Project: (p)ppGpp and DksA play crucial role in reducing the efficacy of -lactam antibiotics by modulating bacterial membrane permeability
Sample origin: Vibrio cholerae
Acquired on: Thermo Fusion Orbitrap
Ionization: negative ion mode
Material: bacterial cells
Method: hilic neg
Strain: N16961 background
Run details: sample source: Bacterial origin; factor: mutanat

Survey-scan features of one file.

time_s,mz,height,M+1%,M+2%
258,165.069,5.5e3,-,-
258,276.825,5.5e3,-,-
260,408.627,1.7e4,-,-
260,187.109,1.4e4,-,-
260,282.252,1.1e4,-,-
260,464.588,9.4e3,-,-
260,632.422,9.4e3,-,-
260,704.357,9.0e3,-,-
260,630.425,8.4e3,-,-
260,187.047,7.3e3,-,-
260,300.086,7.1e3,-,-
260,314.731,6.5e3,-,-
260,672.410,5.4e3,-,-
260,112.999,5.4e3,-,-
260,355.109,5.3e3,-,-
260,263.052,5.2e3,-,-
262,406.630,1.7e4,-,-
262,484.557,1.4e4,-,-
262,690.381,1.2e4,-,-
262,144.045,1.0e4,-,-
262,294.179,9.9e3,-,-
262,398.131,9.9e3,-,-
262,542.516,9.9e3,-,-
262,404.632,8.1e3,-,-
262,277.015,7.4e3,-,-
262,616.448,7.2e3,-,-
262,357.719,6.6e3,-,-
262,160.911,6.5e3,-,-
262,628.428,6.4e3,-,-
262,298.157,5.6e3,-,-
264,390.082,2.3e4,-,-
264,482.559,1.9e4,-,-
264,206.017,1.6e4,-,-
264,688.383,1.3e4,-,-
264,556.492,1.3e4,-,-
264,466.585,1.0e4,-,-
264,132.030,9.9e3,-,-
264,554.495,9.5e3,-,-
264,558.489,9.5e3,-,-
264,538.521,9.3e3,-,-
264,244.788,9.1e3,-,-
264,163.040,9.0e3,-,-
264,468.583,8.0e3,-,-
264,612.454,7.3e3,-,-
264,988.108,7.1e3,-,-
264,394.650,6.5e3,-,-
264,283.786,6.1e3,-,-
264,166.860,5.9e3,-,-
264,417.102,5.6e3,-,-
264,348.925,5.4e3,-,-
264,466.012,5.4e3,-,-
264,266.796,5.2e3,-,-
266,201.968,3.9e4,-,-
266,349.125,3.7e4,-,-
266,262.049,3.4e4,-,-
266,248.033,3.4e4,14,-
266,184.831,2.4e4,-,-
266,314.726,1.8e4,-,-
266,185.994,1.7e4,-,-
266,480.562,1.4e4,-,-
266,203.965,1.1e4,-,-
266,213.013,1.0e4,-,-
266,706.355,9.9e3,-,-
266,390.655,9.6e3,-,-
266,121.944,9.6e3,-,-
266,284.018,8.3e3,-,-
266,392.080,8.0e3,-,-
266,361.713,7.3e3,-,-
266,320.718,7.2e3,-,-
266,686.386,7.2e3,-,-
266,290.841,7.1e3,-,-
266,486.554,6.8e3,-,-
266,478.565,6.5e3,-,-
266,708.352,6.3e3,-,-
266,338.689,5.7e3,-,-
266,130.051,5.7e3,-,-
266,509.579,5.5e3,-,-
266,544.513,5.2e3,-,-
267,94.925,4.1e4,-,-
267,354.106,3.2e4,-,-
267,217.119,2.6e4,-,-
267,410.624,1.0e4,-,-
267,540.518,1.0e4,-,-
267,308.099,8.8e3,-,-
267,300.869,7.9e3,-,-
267,614.451,7.4e3,-,-
267,560.487,5.3e3,-,-
267,229.068,4.9e3,-,-
269,204.020,4.7e4,-,-
269,238.004,4.3e4,14,32
269,214.049,4.1e4,-,-
269,119.947,2.6e4,-,-
269,110.900,1.7e4,-,-
269,188.046,1.2e4,-,-
269,222.030,1.2e4,-,-
269,692.378,8.2e3,-,-
269,385.162,7.6e3,-,-
269,464.015,7.0e3,-,-
269,232.059,6.7e3,-,-
269,168.858,6.3e3,-,-
269,127.015,6.0e3,-,-
269,154.037,5.8e3,-,-
269,155.010,5.7e3,-,-
269,246.075,5.5e3,-,-
269,93.009,5.2e3,-,-
269,118.041,5.2e3,-,-
269,158.939,5.0e3,-,-
269,292.838,5.0e3,-,-
271,173.082,2.1e4,-,-
271,135.030,1.8e4,-,-
271,302.007,7.8e3,-,-
271,351.177,7.7e3,-,-
271,136.863,6.2e3,-,-
271,333.122,6.0e3,-,-
273,396.154,1.1e4,-,-
273,198.075,1.1e4,-,-
273,693.716,7.8e3,-,-
273,649.714,7.8e3,-,-
273,765.652,7.1e3,-,-
273,326.110,7.1e3,-,-
273,165.022,5.5e3,-,-
274,220.083,4.8e4,13,-
274,505.879,3.4e4,-,-
274,689.721,1.3e4,-,-
274,617.786,9.4e3,-,-
274,300.009,8.8e3,-,-
274,563.838,8.3e3,-,-
274,599.815,8.3e3,-,-
274,100.040,5.1e3,-,-
276,280.104,3.1e4,13,-
276,212.090,1.4e4,-,-
276,305.047,1.3e4,-,-
276,577.815,1.1e4,-,-
276,543.853,1.1e4,-,-
276,581.809,1.0e4,-,-
276,288.157,1.0e4,-,-
276,485.120,8.6e3,-,-
276,130.105,6.8e3,-,-
276,113.061,6.4e3,-,-
276,525.068,6.2e3,-,-
276,503.175,5.9e3,-,-
276,972.813,5.8e3,-,-
276,383.036,5.4e3,-,-
276,115.921,5.3e3,-,-
276,752.018,5.2e3,-,-
278,340.043,2.7e4,-,-
278,266.088,2.3e4,-,-
278,439.979,2.1e4,-,-
278,469.921,2.0e4,-,-
278,507.877,1.9e4,-,-
278,464.023,1.8e4,-,-
278,196.073,1.8e4,-,-
278,357.001,1.6e4,-,-
278,566.161,1.2e4,-,-
278,451.950,1.1e4,-,-
278,382.060,1.1e4,-,-
278,441.976,1.0e4,-,-
278,447.163,7.8e3,-,-
278,394.994,7.4e3,-,-
278,537.956,7.2e3,-,-
278,653.744,6.5e3,-,-
278,130.069,6.4e3,-,-
278,675.744,6.3e3,-,-
278,488.021,5.4e3,-,-
278,491.903,5.2e3,-,-
280,465.926,4.8e4,12,109
280,429.950,4.0e4,9,77
280,603.133,3.0e4,18,-
280,345.080,2.6e4,-,-
280,677.065,1.7e4,-,-
280,451.135,1.6e4,-,-
280,242.052,1.4e4,-,-
280,713.042,1.4e4,-,-
280,413.976,1.4e4,-,-
280,131.084,1.3e4,-,-
280,611.182,1.2e4,-,-
280,449.953,1.1e4,-,-
280,319.058,1.1e4,-,-
280,715.039,1.1e4,-,-
280,691.719,9.9e3,-,-
280,415.973,9.8e3,-,-
280,900.878,8.9e3,-,-
280,525.882,8.3e3,-,-
280,171.030,8.1e3,-,-
280,310.151,7.8e3,-,-
280,376.020,7.6e3,-,-
280,605.156,7.6e3,-,-
280,299.138,7.4e3,-,-
280,492.945,7.2e3,-,-
280,285.092,7.1e3,-,-
280,628.172,6.8e3,-,-
280,448.049,6.3e3,-,-
280,529.924,5.1e3,-,-
280,360.012,5.1e3,-,-
281,228.064,5.3e4,-,-
281,143.035,1.7e4,-,-
281,579.812,1.6e4,-,-
281,450.007,1.3e4,-,-
281,395.988,1.3e4,-,-
281,413.179,1.2e4,-,-
281,487.908,1.1e4,-,-
281,412.091,1.0e4,-,-
281,342.040,9.1e3,-,-
281,149.045,7.4e3,-,-
281,687.093,6.3e3,-,-
281,282.039,6.1e3,-,-
281,974.811,5.9e3,-,-
283,503.882,3.5e4,-,-
283,113.024,2.0e4,-,-
283,161.045,1.9e4,-,-
283,350.072,1.8e4,-,-
283,71.014,1.7e4,-,-
283,541.856,1.7e4,-,-
283,489.905,1.4e4,-,-
283,160.061,1.2e4,-,-
283,367.049,1.2e4,-,-
283,453.994,1.2e4,-,-
283,615.789,1.1e4,-,-
283,513.150,1.1e4,-,-
283,826.946,8.9e3,-,-
283,462.148,8.7e3,-,-
283,282.139,7.0e3,-,-
283,882.907,6.5e3,-,-
283,424.005,6.5e3,-,-
283,523.885,6.3e3,-,-
283,108.021,5.8e3,-,-
283,513.911,5.5e3,-,-
283,661.091,4.9e3,-,-
285,477.173,5.5e4,26,-
285,150.042,5.1e4,-,-
285,675.086,4.7e4,22,61
285,639.109,2.7e4,25,-
285,749.019,2.0e4,39,-
285,824.949,1.2e4,-,-
285,159.066,1.2e4,-,-
285,282.028,9.2e3,-,-
285,368.044,8.8e3,-,-
285,788.971,8.2e3,-,-
285,613.792,7.4e3,-,-
285,433.944,7.2e3,-,-
285,733.044,7.1e3,-,-
285,786.974,6.9e3,-,-
285,130.069,6.2e3,-,-
285,896.883,6.1e3,-,-
285,752.995,5.7e3,-,-
287,117.003,1.6e4,-,-
287,539.859,1.3e4,-,-
287,297.083,1.2e4,-,-
287,282.025,1.2e4,-,-
287,478.039,9.7e3,-,-
287,587.929,9.7e3,-,-
287,117.034,8.2e3,-,-
287,661.862,7.3e3,-,-
287,486.024,6.1e3,-,-
287,117.031,5.8e3,-,-
287,266.882,5.4e3,-,-
289,438.067,4.1e4,17,-
289,174.978,2.9e4,-,-
289,257.028,2.8e4,-,-
289,547.976,2.6e4,-,-
289,549.974,2.3e4,-,-
289,364.088,2.3e4,17,-
289,192.949,2.0e4,-,-
289,898.881,1.3e4,-,-
289,585.932,1.1e4,-,-
289,513.997,1.1e4,-,-
289,753.013,1.0e4,-,-
289,683.203,1.0e4,-,-
289,176.975,9.9e3,-,-
289,264.885,8.5e3,-,-
289,476.023,8.4e3,-,-
289,281.855,8.2e3,-,-
289,252.952,8.0e3,-,-
289,678.086,7.9e3,-,-
289,422.093,7.9e3,-,-
289,241.884,7.7e3,-,-
289,551.971,7.7e3,-,-
289,310.958,7.0e3,-,-
289,532.002,6.5e3,-,-
289,286.070,6.4e3,-,-
289,496.026,6.4e3,-,-
289,623.906,6.2e3,-,-
289,630.026,5.5e3,-,-
289,458.070,4.9e3,-,-
290,303.050,2.8e4,-,-
290,279.858,2.2e4,-,-
290,321.062,2.2e4,-,-
290,277.861,2.2e4,-,-
290,512.000,1.7e4,-,-
290,117.035,1.4e4,-,-
290,117.005,1.2e4,-,-
290,133.015,9.5e3,-,-
290,214.996,8.8e3,-,-
290,679.080,7.7e3,-,-
290,549.956,6.7e3,-,-
290,659.112,6.3e3,-,-
290,243.881,5.9e3,-,-
290,216.945,5.4e3,-,-
292,751.015,2.6e4,-,-
292,721.159,6.9e3,-,-
292,735.041,6.4e3,-,-
292,958.178,5.5e3,-,-
292,235.919,5.4e3,-,-
294,187.072,4.4e4,-,-
294,328.090,2.0e4,-,-
294,625.197,1.4e4,-,-
294,641.106,1.1e4,-,-
294,300.997,8.8e3,-,-
294,822.951,7.6e3,-,-
296,539.995,1.3e4,-,-
296,466.062,8.9e3,-,-
296,428.106,8.3e3,-,-
296,344.183,7.8e3,-,-
296,502.039,6.9e3,-,-
296,445.231,6.2e3,-,-
297,182.970,1.4e4,-,-
297,218.947,1.1e4,-,-
297,207.051,6.2e3,-,-
299,256.903,2.5e4,-,-
299,201.124,1.9e4,-,-
299,528.135,1.5e4,-,-
299,240.929,7.5e3,-,-
299,406.765,7.2e3,-,-
299,676.000,6.9e3,-,-
299,728.152,6.2e3,-,-
301,274.141,2.2e4,-,-
301,366.104,2.1e4,-,-
301,529.050,2.0e4,-,-
301,401.026,2.0e4,-,-
301,466.133,1.5e4,-,-
301,329.005,1.5e4,-,-
301,602.068,1.4e4,-,-
301,884.511,1.4e4,-,-
301,132.900,1.1e4,-,-
301,173.057,1.1e4,-,-
301,330.836,1.1e4,-,-
301,258.900,1.0e4,-,-
301,332.833,8.5e3,-,-
303,392.909,4.5e4,-,-
303,320.973,4.3e4,-,-
303,468.838,3.6e4,-,-
303,173.009,3.2e4,-,-
303,182.834,3.1e4,-,-
303,466.841,3.0e4,-,-
303,135.031,3.0e4,-,-
303,394.906,2.9e4,-,-
303,343.020,2.3e4,-,-
303,303.002,2.3e4,-,-
303,542.771,2.2e4,-,-
303,164.839,2.1e4,-,-
303,243.062,2.0e4,-,-
303,540.774,1.7e4,-,-
303,441.752,1.7e4,66,-
303,222.968,1.6e4,-,-
303,470.835,1.4e4,-,-
303,544.768,1.4e4,-,-
303,452.864,1.4e4,-,-
303,376.934,1.3e4,-,-
303,618.701,1.2e4,-,-
303,600.730,1.2e4,-,-
303,390.655,1.2e4,-,-
303,152.996,1.2e4,-,-
303,396.903,1.1e4,-,-
303,150.042,1.1e4,-,-
303,616.704,1.1e4,-,-
303,320.717,1.1e4,-,-
303,450.867,1.0e4,-,-
303,244.788,9.6e3,-,-
303,464.588,8.9e3,-,-
303,404.632,8.5e3,-,-
303,524.800,7.0e3,-,-
303,257.057,6.7e3,-,-
303,315.168,5.7e3,-,-
303,136.893,5.7e3,-,-
303,141.056,5.2e3,-,-
303,408.947,5.0e3,-,-
305,256.767,3.9e4,-,-
305,334.694,3.8e4,-,-
305,153.868,3.7e4,-,-
305,260.762,3.3e4,-,-
305,330.700,2.9e4,-,-
305,155.866,2.6e4,-,-
305,406.630,2.3e4,-,-
305,336.692,2.1e4,-,-
305,408.627,2.0e4,-,-
305,482.559,1.7e4,-,-
305,526.797,1.1e4,-,-
305,410.624,1.1e4,-,-
305,556.492,9.5e3,-,-
305,660.304,8.6e3,-,-
305,331.162,8.1e3,-,-
305,690.636,8.0e3,-,-
305,663.303,8.0e3,-,-
305,486.554,5.8e3,-,-
305,338.689,5.3e3,-,-
306,255.822,4.8e4,-,-
306,257.819,4.2e4,-,-
306,158.847,1.5e4,-,-
306,314.726,1.4e4,-,-
306,227.937,1.1e4,-,-
